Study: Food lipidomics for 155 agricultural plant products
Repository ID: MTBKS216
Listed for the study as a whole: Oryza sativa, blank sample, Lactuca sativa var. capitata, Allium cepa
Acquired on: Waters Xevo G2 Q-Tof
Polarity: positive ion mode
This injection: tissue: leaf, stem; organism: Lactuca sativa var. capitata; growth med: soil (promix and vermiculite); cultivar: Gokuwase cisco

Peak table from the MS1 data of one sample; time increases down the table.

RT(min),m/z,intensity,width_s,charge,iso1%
5.54,874.5722,7.1e2,18,-,-
5.54,188.9621,6.8e2,22,-,-
5.54,1006.6312,5.0e2,11,-,-
5.58,550.4147,1.3e3,11,-,-
5.58,1025.7575,9.2e2,11,-,-
5.58,783.5795,8.7e2,24,-,-
5.58,1020.7742,6.1e2,11,-,-
5.58,690.5152,4.5e2,14,-,-
5.58,621.5474,4.0e2,9,-,-
5.58,806.5220,3.4e2,14,-,-
5.60,550.4031,8.1e2,12,-,-
5.60,1193.8495,8.1e2,10,-,-
5.60,908.5120,6.0e2,9,-,-
5.60,149.0214,4.9e2,18,-,-
5.60,848.5759,3.1e2,20,-,-
5.62,785.5745,7.7e2,22,-,-
5.62,781.5635,7.0e2,10,-,-
5.62,808.5363,6.3e2,18,-,-
5.62,881.6880,5.7e2,9,-,-
5.62,792.5542,4.2e2,14,-,-
5.65,147.9336,8.5e2,22,-,-
5.65,445.3709,7.5e2,7,-,-
5.65,875.6308,5.5e2,10,-,-
5.65,808.5553,4.8e2,14,-,-
5.65,712.4898,4.6e2,27,-,-
5.65,425.8028,4.6e2,16,-,-
5.65,1046.8033,4.0e2,6,-,-
5.65,946.5489,3.6e2,10,-,-
5.68,1044.7699,1.5e3,11,-,-
5.68,704.6118,1.3e3,9,-,-
5.68,170.1246,7.1e2,8,-,-
5.68,771.6662,5.9e2,19,-,-
5.68,653.6001,5.1e2,21,-,-
5.68,761.5746,4.5e2,29,-,-
5.71,804.6699,1.4e3,13,-,-
5.71,867.6585,9.4e2,14,-,-
5.71,829.6505,8.3e2,25,-,-
5.71,597.4602,7.8e2,20,-,-
5.71,147.9313,7.6e2,28,-,-
5.71,569.4242,6.0e2,17,-,-
